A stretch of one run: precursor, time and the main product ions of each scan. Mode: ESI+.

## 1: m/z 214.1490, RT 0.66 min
# mz	relative abundance
214.1464	100
126.0917	64
146.0911	27
139.1141	15
167.0595	15
83.0880	15
158.0296	11
196.1322	10
121.0605	9
140.0518	9
155.0636	9
172.0316	9
140.9994	8
141.0919	8
142.0534	8
149.0943	8
164.0814	7
158.0565	7

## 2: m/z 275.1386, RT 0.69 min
# mz	relative abundance
275.1364	100
255.1136	26
210.1064	22
231.1514	18
130.0627	16
227.0820	15
156.0741	14
139.0665	14
84.0807	13
256.0288	13
273.1945	13
251.1007	12
109.1023	11
188.0620	11
209.1064	11
144.0838	11
181.0954	11
105.0346	11

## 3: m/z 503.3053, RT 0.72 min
# mz	relative abundance
133.0852	100
89.0600	81
177.1123	30
131.0677	12
87.0448	11
503.3075	11
86.0976	11
500.2483	10
221.1373	10
265.1667	8
459.2877	7
144.0586	7
243.1231	7
241.1521	6
257.1022	6
182.0784	5
239.1394	5
178.1209	5

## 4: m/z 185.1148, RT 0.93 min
# mz	relative abundance
185.1149	100
110.0957	12
98.0973	11
161.9680	10
117.9826	9
107.0856	9
126.0892	8
160.9740	6

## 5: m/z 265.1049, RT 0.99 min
# mz	relative abundance
265.1019	100
248.0887	13
126.0921	11
263.1775	11
95.0599	10
224.1282	9
116.0767	9
201.0394	9
167.0327	9
206.1197	9
219.1079	8
256.0372	8
161.0802	8
86.0977	7
107.0499	7
232.0475	7
169.1205	7
163.0049	6

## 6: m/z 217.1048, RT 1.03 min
# mz	relative abundance
217.1030	100
173.0658	25
142.0486	18
86.0921	18
74.9330	17
176.0243	16
87.0420	15
112.9694	14
201.0836	13
133.0664	11
91.0523	11
143.0698	9

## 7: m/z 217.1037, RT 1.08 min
# mz	relative abundance
217.1029	100
95.0464	17
198.1875	17
142.0491	15
136.0691	15
164.0857	14
148.1120	14
153.0878	12
156.1727	11
129.0729	10
144.0648	9
78.9997	8
135.0570	5

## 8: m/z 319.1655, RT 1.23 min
# mz	relative abundance
319.1645	100
301.1520	60
246.1340	39
247.1355	23
241.1304	17
136.0729	15
184.0773	14
227.1201	13
182.0810	12
200.0895	12
176.1097	10
212.0921	10
283.1488	10
163.1477	10
224.0597	10
186.0894	10
302.1602	9
209.1115	9

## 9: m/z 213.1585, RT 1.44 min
# mz	relative abundance
213.1584	100
210.0451	22
93.0688	22
146.0590	22
124.0404	16
126.0899	15
147.9524	15
170.0795	15
189.0664	15
182.9164	14
205.0022	14
119.0577	14
149.0431	14
195.1403	11
211.0881	9

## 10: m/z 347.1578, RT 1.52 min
# mz	relative abundance
347.1558	100
163.1085	18
237.9923	14
327.1240	14
89.0605	14
301.1160	13
130.0659	13
200.0551	12
275.1391	11
228.0330	11
173.0809	11
202.9273	11
132.1024	11
241.0953	11
169.0959	10
140.1052	10
201.0878	10
166.0799	10

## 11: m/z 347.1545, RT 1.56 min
# mz	relative abundance
347.1573	100
345.1671	13
232.0772	10
259.9703	10
192.1345	9
318.1321	9
89.0626	9
138.0570	9
152.0708	9
163.1130	9
283.1174	8
201.1007	8
155.0854	7
177.1298	7
245.1497	7
345.0506	7
296.0429	7
87.1010	6

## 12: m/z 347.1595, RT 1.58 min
# mz	relative abundance
347.1566	100
336.1597	20
187.9384	18
299.1008	16
143.9989	16
141.0994	15
156.0800	14
283.2664	14
81.0333	14
124.8625	14
250.1333	14
300.0602	14
345.1436	14
136.0601	13
176.0290	13
195.0835	13
133.0741	13
146.0580	13

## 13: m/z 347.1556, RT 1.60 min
# mz	relative abundance
347.1557	100
211.0551	16
200.0730	15
230.0512	15
152.0719	14
84.0482	13
156.1286	12
277.1467	12
256.0956	11
219.8845	11
259.1069	11
305.1538	11
160.9854	11
345.1201	11
99.0422	10
253.1053	10
91.0544	10
173.0972	10

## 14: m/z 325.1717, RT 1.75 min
# mz	relative abundance
164.0703	100
182.0801	75
136.0757	46
165.0725	20
307.1530	18
263.1595	16
183.0868	10
137.0811	4
323.2036	4
264.1591	4
292.0678	3
238.0447	3
288.1605	3

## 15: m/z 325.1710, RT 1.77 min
# mz	relative abundance
164.0709	100
182.0815	63
136.0748	55
165.0727	8
285.2728	8
263.1591	7
307.1542	7
126.0890	7
323.1599	5
307.0054	4
264.1654	4
267.2679	4
115.0578	3

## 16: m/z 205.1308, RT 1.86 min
# mz	relative abundance
205.1290	100
178.1183	46
172.0499	19
78.9974	18
97.9939	15
180.0616	15
177.1602	14
131.0524	13
160.1149	12
153.0206	12
179.1188	11
188.0818	11
119.0846	11
169.0957	11
116.9966	10
199.0608	10
186.9400	9
135.0913	9

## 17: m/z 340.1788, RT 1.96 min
# mz	relative abundance
340.1812	100
338.1806	15
338.1514	12
133.0860	10
227.0665	9
152.0739	9
124.0773	8
184.0826	8
136.0716	7
91.0599	7
115.0571	7
188.0739	7
216.1149	7
120.0776	6
102.0664	6
114.0564	6
160.0383	6
79.0540	6

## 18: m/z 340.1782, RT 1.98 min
# mz	relative abundance
340.1764	100
89.0607	12
214.9675	8
309.1849	8
229.0194	8
338.1850	8
95.0542	7
120.0799	7
281.0798	7
202.0916	6
214.1148	6
247.0615	6
111.0379	6
121.0758	6
261.0438	6
274.1641	6
338.2390	6
338.6523	6

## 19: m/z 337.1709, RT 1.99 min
# mz	relative abundance
337.1711	100
166.0882	55
171.1133	41
163.0258	38
152.0732	28
124.0458	27
89.0577	23
177.1027	23
125.0401	22
148.0692	21
121.0935	20
165.1080	19
136.0763	18
302.1311	18
195.1252	17
297.3141	17
277.0995	17
302.1916	16

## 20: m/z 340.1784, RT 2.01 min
# mz	relative abundance
340.1784	100
338.1733	15
142.0721	15
130.0665	14
133.0895	13
89.0570	10
195.1176	10
262.8281	9
302.1838	9
126.0461	9
129.0706	9
249.0076	9
79.0532	8
333.1804	8
214.1244	8
149.0851	7
174.0976	7
186.0448	7

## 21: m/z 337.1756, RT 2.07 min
# mz	relative abundance
124.0422	100
120.0801	95
125.0422	75
105.0709	70
152.0698	67
189.9981	66
166.0883	59
138.0893	56
165.0680	56
205.0968	56
335.1612	53
142.0606	50
135.1156	47
157.0857	47
206.0994	45
322.1082	45
202.1222	44
130.9988	43

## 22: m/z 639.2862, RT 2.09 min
# mz	relative abundance
639.2829	100
133.0838	6
565.2455	5
417.1736	5
178.1168	5
308.0779	4
217.0247	4
333.1777	4
177.1134	4
245.1007	4
431.1968	3
454.2113	3
419.1567	3
477.1862	3
396.1754	3
91.0020	3
620.4434	3
393.0643	3

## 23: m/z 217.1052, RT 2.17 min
# mz	relative abundance
217.1028	100
193.7911	22
210.9901	16
210.9175	15
120.0834	15
206.0747	13
213.0831	13
199.1045	13
148.0393	11
179.0580	9
99.0785	5

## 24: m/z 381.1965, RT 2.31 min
# mz	relative abundance
89.0585	100
381.1989	71
133.0864	53
144.0786	45
177.1145	37
379.2097	36
243.1215	25
379.2499	24
207.0520	23
251.0814	20
87.0458	19
219.1285	18
120.0783	18
285.1241	17
235.1094	17
124.0805	15
205.0625	15
240.1171	15

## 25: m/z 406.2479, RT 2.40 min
# mz	relative abundance
133.0869	100
89.0595	87
80.0543	26
177.1143	21
124.0822	18
102.0695	15
146.0933	12
155.0997	11
111.0751	10
133.0652	8
195.1337	8
90.0663	8
345.1126	8
87.0488	7
226.1013	7
165.0729	6
135.0871	6
221.1918	6

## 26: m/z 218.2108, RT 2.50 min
# mz	relative abundance
218.2090	100
199.1884	20
139.1061	5
202.9621	5
161.0524	4
129.8292	4
79.0565	4
163.1307	4
86.0604	4
88.0774	3
143.0773	3
161.0938	3
198.1798	3
144.1267	2
216.1952	2

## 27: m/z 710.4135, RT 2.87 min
# mz	relative abundance
710.4122	100
708.4022	22
345.1795	18
258.1615	18
470.2651	16
275.1761	14
166.0859	11
150.0894	11
126.0911	11
343.1602	9
285.1637	9
225.1364	8
666.4203	8
293.1858	8
155.0687	7
318.1846	7
396.1922	7
130.0680	6

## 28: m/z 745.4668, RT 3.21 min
# mz	relative abundance
367.2267	100
385.2369	64
383.2180	53
401.2289	41
368.2285	31
147.0795	17
349.2158	15
173.0966	15
121.0635	15
321.2202	14
384.2239	11
386.2411	11
135.0816	10
171.0801	10
402.2310	9
199.1118	7
361.2365	6
322.2246	6

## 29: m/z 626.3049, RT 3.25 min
# mz	relative abundance
595.3484	100
345.1806	52
596.3514	29
470.2670	26
534.1757	17
346.1826	16
407.0940	16
532.1746	16
225.1384	14
363.1043	14
285.1615	13
212.1297	12
166.0866	12
271.1449	11
365.0880	11
536.1733	10
213.1384	9
425.1061	9

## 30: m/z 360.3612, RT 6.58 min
# mz	relative abundance
360.3617	100
119.0862	71
358.3682	33
240.2658	9
91.0538	7
117.0683	5
297.2795	5
106.0856	3
296.2365	3
175.0583	3
89.0618	3
95.0874	3
340.3600	3
81.0714	2
242.2818	2
76.0311	2

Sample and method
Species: Homo sapiens
MS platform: maXis
Study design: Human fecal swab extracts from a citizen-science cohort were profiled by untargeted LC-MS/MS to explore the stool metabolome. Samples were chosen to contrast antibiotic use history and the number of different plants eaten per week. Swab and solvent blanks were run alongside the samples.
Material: feces (swab extract)
Extract: 90% ethanol
Title: AMG 500 09202016
MassIVE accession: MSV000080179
